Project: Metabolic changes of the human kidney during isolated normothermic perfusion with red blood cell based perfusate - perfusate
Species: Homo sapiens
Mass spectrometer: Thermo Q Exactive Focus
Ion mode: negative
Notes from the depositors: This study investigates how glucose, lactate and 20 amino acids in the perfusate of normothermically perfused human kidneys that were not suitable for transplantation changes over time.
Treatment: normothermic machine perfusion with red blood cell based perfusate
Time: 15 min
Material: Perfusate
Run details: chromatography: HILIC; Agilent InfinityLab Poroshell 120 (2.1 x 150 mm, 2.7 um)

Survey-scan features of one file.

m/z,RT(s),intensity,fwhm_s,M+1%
269.248,1369,6.2e4,106,-
235.120,1369,4.6e4,106,-
136.891,1369,2.8e5,95,-
214.135,1369,2.6e5,176,-
248.973,1369,2.2e5,177,-
135.895,1369,1.1e5,92,-
172.088,1369,9.0e4,161,-
161.108,1369,8.8e4,151,-
319.152,1369,4.2e4,100,-
196.853,1369,4.1e4,104,-
111.020,1369,9.6e4,190,-
282.252,1370,3.4e4,89,-
161.913,1371,1.1e5,104,-
339.927,1373,3.4e4,69,-
141.067,1373,3.2e4,96,-
216.854,1373,2.7e5,76,-
129.092,1373,6.6e4,234,-
339.200,1373,5.1e4,115,-
371.055,1373,3.1e4,37,-
134.865,1374,9.9e4,118,-
243.899,1374,9.6e4,103,-
146.025,1374,5.5e4,135,-
298.913,1374,3.3e4,80,-
311.168,1375,7.4e4,139,-
357.937,1375,4.7e4,61,-
194.093,1375,4.4e4,121,-
117.929,1375,2.6e5,242,-
123.056,1375,2.1e5,145,-
221.104,1375,1.7e5,113,-
205.160,1375,1.7e5,171,-
132.868,1375,1.6e5,121,-
276.931,1375,1.3e5,111,-
210.088,1375,1.2e5,115,-
241.217,1375,1.2e5,125,16
96.977,1375,1.1e5,4,-
135.093,1375,8.8e4,109,-
160.954,1375,7.7e4,142,-
158.956,1375,7.6e4,116,-
119.061,1375,7.3e4,121,-
175.124,1375,6.3e4,113,-
217.854,1375,5.9e4,71,-
131.061,1375,3.8e4,113,-
257.239,1375,3.7e4,125,-
189.140,1376,9.1e4,131,-
180.078,1376,4.3e4,125,-
258.921,1376,4.2e4,101,-
394.868,1376,3.2e4,37,-
349.074,1376,1.9e5,113,-
281.248,1376,1.5e5,114,-
201.122,1376,6.6e4,174,-
136.863,1376,3.3e4,100,-
293.176,1376,3.2e4,179,-
101.061,1377,1.0e5,215,-
148.096,1377,8.1e4,140,-
151.051,1377,1.5e5,150,-
178.963,1377,3.3e4,127,-
146.966,1378,2.8e5,61,-
227.202,1378,2.1e5,141,-
187.107,1378,1.9e5,172,6
194.856,1378,4.6e4,102,-
214.859,1378,3.3e4,69,-
81.046,1378,1.0e5,112,9
214.047,1378,4.4e4,170,25
219.175,1379,9.3e4,172,-
96.977,1379,1.0e5,3,-
85.999,1380,8.3e4,119,-
245.895,1380,3.6e4,89,-
169.834,1380,8.4e4,105,-
161.072,1380,3.3e4,205,-
322.055,1408,1.3e5,34,9
96.977,1408,5.1e4,19,-
232.924,1414,7.5e4,1,-
135.971,1414,5.9e4,20,-
272.883,1414,5.7e4,19,-
154.947,1414,5.4e4,3,-
123.902,1414,5.1e4,13,-
244.897,1414,3.8e4,3,-
147.946,1414,3.2e4,19,-
174.954,1414,3.1e4,2,-
149.108,1414,1.8e5,37,10
404.014,1414,1.4e5,16,23
160.935,1414,6.7e4,16,-
114.936,1414,6.3e4,12,-
158.939,1414,5.7e4,17,-
364.055,1414,4.4e4,6,-
339.927,1414,3.3e4,20,18
217.854,1415,1.7e5,15,5
294.831,1415,1.3e5,15,27
214.859,1415,7.7e4,16,-
81.046,1415,6.1e4,31,-
316.890,1415,4.2e4,18,-
218.852,1415,4.0e4,16,-
316.779,1415,3.8e4,11,-
394.867,1415,3.4e4,17,38
221.874,1415,3.4e4,13,-
114.934,1415,1.7e5,16,-
118.927,1415,1.1e5,16,-
76.970,1415,7.3e4,42,-
219.175,1423,1.7e5,38,15
187.051,1424,1.0e5,40,-
213.056,1425,2.7e5,3,12
305.082,1425,1.7e5,3,19
229.050,1425,1.2e5,3,14
123.056,1425,6.7e4,21,-
197.061,1425,5.6e4,3,-
397.108,1425,3.8e4,4,33
289.087,1425,3.6e4,3,20
243.066,1425,3.3e4,3,-
149.061,1425,3.3e4,3,-
151.040,1425,1.5e5,3,9
137.024,1425,9.7e4,3,-
96.977,1425,5.8e4,19,-
152.035,1425,5.8e4,23,10
86.025,1425,4.6e4,3,-
118.030,1425,4.3e4,3,-
84.009,1425,3.8e4,22,-
106.041,1425,3.7e4,6,-
136.891,1426,2.5e5,16,-
109.041,1426,9.2e4,18,-
135.895,1426,9.0e4,16,-
83.025,1426,8.5e4,6,-
87.045,1426,7.9e4,16,-
101.061,1426,7.9e4,18,-
138.013,1426,6.9e4,25,-
138.019,1426,4.9e4,8,-
115.076,1426,4.4e4,18,-
132.900,1426,4.2e4,16,-
101.981,1426,3.9e4,17,-
381.113,1426,3.5e4,4,22
123.989,1426,3.4e4,18,-
85.999,1426,1.4e5,16,-
201.906,1426,1.2e5,16,-
357.937,1426,5.3e4,21,-
434.052,1426,3.9e4,5,13
247.990,1426,3.1e4,7,-
162.913,1427,1.9e5,3,10
115.921,1427,9.4e4,4,-
124.984,1428,2.6e5,3,-
111.020,1428,1.6e5,3,-
243.899,1428,1.3e5,4,-
284.958,1428,1.1e5,3,-
159.919,1428,8.5e4,4,-
244.897,1428,7.7e4,4,-
257.939,1428,6.7e4,5,-
281.983,1428,6.1e4,4,-
245.895,1428,5.1e4,4,-
163.912,1428,4.1e4,4,-
166.014,1428,4.0e4,4,-
351.069,1428,4.0e4,8,12
177.908,1428,3.6e4,3,-
212.075,1469,2.1e5,2,10
243.899,1469,1.4e5,2,-
255.233,1469,6.9e4,2,15
245.895,1469,5.7e4,2,-
244.897,1469,5.0e4,2,-
349.074,1469,4.5e4,2,8
146.966,1469,4.0e4,2,-
283.264,1469,3.7e4,2,19
